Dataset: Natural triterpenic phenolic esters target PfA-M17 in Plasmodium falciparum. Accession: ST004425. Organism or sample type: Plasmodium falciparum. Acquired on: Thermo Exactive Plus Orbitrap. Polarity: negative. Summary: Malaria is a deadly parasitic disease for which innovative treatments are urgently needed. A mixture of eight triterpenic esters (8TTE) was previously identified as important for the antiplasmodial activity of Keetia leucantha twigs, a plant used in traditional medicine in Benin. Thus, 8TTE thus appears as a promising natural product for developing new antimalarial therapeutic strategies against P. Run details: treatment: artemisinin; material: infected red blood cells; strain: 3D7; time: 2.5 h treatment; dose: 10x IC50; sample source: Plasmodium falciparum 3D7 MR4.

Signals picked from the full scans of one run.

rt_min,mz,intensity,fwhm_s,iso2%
18.97,553.384,9.7e6,4,5
18.98,310.201,9.3e7,5,-
18.98,385.270,5.1e6,7,-
18.98,621.410,5.1e6,4,7
19.01,359.254,7.8e6,9,-
19.02,326.196,1.2e7,4,-
19.02,341.243,5.0e6,5,-
19.05,312.290,2.5e7,5,2
19.09,281.175,4.9e6,6,-
19.10,254.175,1.2e7,6,-
19.10,284.222,7.8e6,9,-
19.10,344.243,5.7e6,10,8
19.11,354.227,3.4e7,5,2
19.11,280.191,2.7e7,6,1
19.12,326.232,2.2e7,5,2
19.12,353.243,7.5e6,7,-
19.12,266.212,6.7e6,4,-
19.14,316.211,3.2e7,6,1
19.14,399.321,2.2e7,7,3
19.14,376.233,7.1e6,6,-
19.14,266.175,5.5e6,6,-
19.15,284.186,1.5e7,5,-
19.15,340.212,1.5e7,7,2
19.16,359.254,1.0e7,9,-
19.18,416.020,9.1e6,4,5
19.18,286.201,6.7e6,16,-
19.18,295.202,5.4e6,11,-
19.19,256.191,1.1e7,10,-
19.20,296.186,1.1e8,6,1
19.20,310.201,2.4e7,6,-
19.20,593.379,5.3e6,4,-
19.23,369.238,3.1e7,5,2
19.24,343.259,1.2e8,5,2
19.24,346.222,5.2e6,6,-
19.25,312.290,5.5e7,5,2
19.25,314.196,2.3e7,4,-
19.25,374.307,8.0e6,5,-
19.25,283.238,7.6e6,4,-
19.25,297.217,6.6e6,6,-
19.25,357.238,5.3e6,10,-
19.25,319.214,4.9e6,4,38
19.26,312.181,4.8e7,7,1
19.26,353.243,1.6e7,4,-
19.26,348.264,1.6e7,4,-
19.26,342.300,9.3e6,8,-
19.26,268.191,2.0e7,5,-
19.26,579.399,7.6e6,6,6
19.27,328.212,1.6e7,6,-
19.27,373.269,4.8e6,16,-
19.28,318.183,2.2e7,6,34
19.28,595.394,1.9e7,4,6
19.28,595.503,1.2e7,5,8
19.28,539.405,5.4e6,4,-
19.29,370.258,5.6e6,6,-
19.30,342.227,1.3e8,5,2
19.30,282.206,6.0e7,5,1
19.30,565.420,6.2e6,4,-
19.31,509.358,9.3e6,6,5
19.33,383.254,1.0e7,5,-
19.33,597.410,5.2e6,3,-
19.34,525.389,8.5e6,4,5
19.35,320.207,7.3e6,6,-
19.35,342.245,6.3e6,2,-
19.37,360.238,2.9e7,5,2
19.37,281.222,1.7e7,4,-
19.38,341.243,5.1e7,5,2
19.39,265.228,1.3e7,4,-
19.39,380.243,7.1e6,6,-
19.40,300.217,9.3e6,9,-
19.40,297.217,7.6e6,6,-
19.40,650.473,7.9e6,6,6
19.42,326.305,2.4e8,5,2
19.42,367.259,2.3e8,5,2
19.42,388.323,1.9e7,5,2
19.42,735.525,1.3e7,4,9
19.42,653.618,1.0e7,4,11
19.43,256.191,1.6e7,6,-
19.44,252.160,1.2e7,4,-
19.44,324.217,7.6e6,6,-
19.47,326.233,2.2e7,8,2
19.47,395.290,1.0e7,6,-
19.47,310.201,7.9e6,5,-
19.48,677.483,7.3e6,4,9
19.49,268.191,1.0e8,5,1
19.49,298.201,4.1e7,6,1
19.49,537.389,5.6e6,3,-
19.49,335.269,5.2e6,6,-
19.51,309.217,2.7e7,5,1
19.51,578.415,2.1e7,4,6
19.51,608.426,9.7e6,4,6
19.51,345.194,9.6e6,6,33
19.52,369.238,2.7e7,5,-
19.54,394.258,5.1e7,5,3
19.55,334.238,6.6e6,6,-
19.55,350.233,4.8e6,6,-
19.60,299.233,1.6e7,23,-
19.61,275.186,9.6e6,5,4
19.62,354.227,1.4e8,4,2
19.62,280.191,5.3e7,5,-
19.62,359.254,2.1e7,7,2
19.62,340.212,9.5e6,6,10
19.62,330.183,9.4e6,4,35
19.62,251.152,8.2e6,4,-
19.62,382.259,5.2e6,8,-
19.63,318.183,9.8e6,6,32
19.63,337.285,7.2e6,5,-
19.63,370.258,6.1e6,6,-
19.64,282.206,2.2e8,5,1
19.64,342.227,1.8e8,5,2
19.64,344.243,7.9e6,7,-
19.65,328.212,1.1e7,8,-
19.65,439.316,1.0e7,13,-
19.66,609.519,3.0e7,4,7
19.66,621.519,1.9e7,5,8
19.67,326.305,2.6e8,3,2
19.67,266.212,5.6e6,7,-
19.67,330.227,5.5e6,18,-
19.68,653.618,1.2e7,4,10
19.68,252.160,5.8e6,6,-
19.69,388.323,2.5e7,6,2
19.69,387.326,6.3e6,6,90
19.69,372.274,5.8e6,4,11
19.70,381.275,1.8e7,4,2
19.70,437.337,1.5e7,6,4
19.70,475.362,1.3e7,4,5
19.70,409.342,9.6e6,6,4
19.70,310.202,5.4e6,6,-
19.72,254.212,1.2e7,4,-
19.76,341.243,1.5e7,5,2
19.76,512.405,9.3e6,4,5
19.76,513.389,6.0e6,5,5
19.77,292.193,9.0e6,5,5
19.77,461.358,8.6e6,3,-
19.81,565.420,9.6e6,4,6
19.81,270.207,9.1e6,7,-
19.82,316.248,8.7e6,5,-
19.82,453.368,7.6e6,6,4
19.83,394.258,7.0e7,5,2
19.83,312.217,4.1e7,7,1
19.83,344.243,1.6e7,11,3
19.83,277.180,8.2e6,4,-
19.83,282.206,7.4e7,6,1
19.83,617.451,7.1e6,3,-
19.86,332.243,9.5e6,5,-
19.86,272.222,5.8e6,5,-
19.86,355.259,5.5e6,9,-
19.87,360.238,6.3e7,5,2
19.88,396.274,8.3e6,7,3
19.89,411.285,1.2e7,6,2
19.89,351.264,5.7e6,6,-
19.89,387.241,5.5e6,6,30
19.93,403.259,5.9e6,4,-
19.95,283.238,5.5e6,5,-
19.96,343.259,2.0e7,5,2
19.96,323.233,5.8e6,5,-
19.96,383.254,5.5e6,6,-
19.98,332.243,9.8e6,5,-
19.99,263.212,2.5e7,5,1
19.99,357.238,1.2e7,5,2
20.03,371.327,8.3e6,6,-
20.03,409.306,7.5e6,7,-
20.04,325.249,7.9e7,4,2
20.04,265.228,1.8e7,4,-
20.04,427.280,5.2e6,10,-
20.05,284.222,1.9e7,7,-
20.07,328.212,1.1e7,4,-
20.07,279.207,6.1e6,8,-
20.07,268.191,4.8e6,6,-
20.08,299.233,2.1e7,6,-
20.08,335.210,8.9e6,6,32
20.09,324.217,2.5e7,4,1
20.09,368.243,9.8e6,6,-
20.12,425.301,1.8e7,6,3
20.12,394.306,8.6e6,6,-
20.13,335.233,4.9e6,5,-
20.15,351.264,4.3e7,5,2
20.18,393.275,4.8e6,8,-
20.19,342.227,3.5e7,6,2
20.19,327.236,7.2e6,3,-
20.19,318.183,6.0e6,5,31
20.25,266.212,1.6e7,6,-
20.25,399.321,5.6e6,11,-
20.26,326.233,2.2e8,4,2
20.26,369.274,2.4e7,6,2
20.26,354.264,5.0e6,6,-
20.26,309.254,4.9e6,4,-
20.26,299.233,3.1e7,5,1
20.27,359.254,7.3e7,5,2
20.27,537.425,4.8e6,4,-
20.28,270.206,4.4e7,5,1
20.28,413.301,2.2e7,10,3
20.28,343.259,1.0e7,7,-
20.28,423.321,8.6e6,6,-
20.28,389.257,7.6e6,6,33
20.32,265.147,5.2e7,4,4
20.33,397.269,8.9e6,5,-
20.36,357.275,2.5e7,5,2
20.36,453.368,9.5e6,6,4
20.36,392.243,7.9e6,5,3
20.36,353.280,6.4e6,11,-
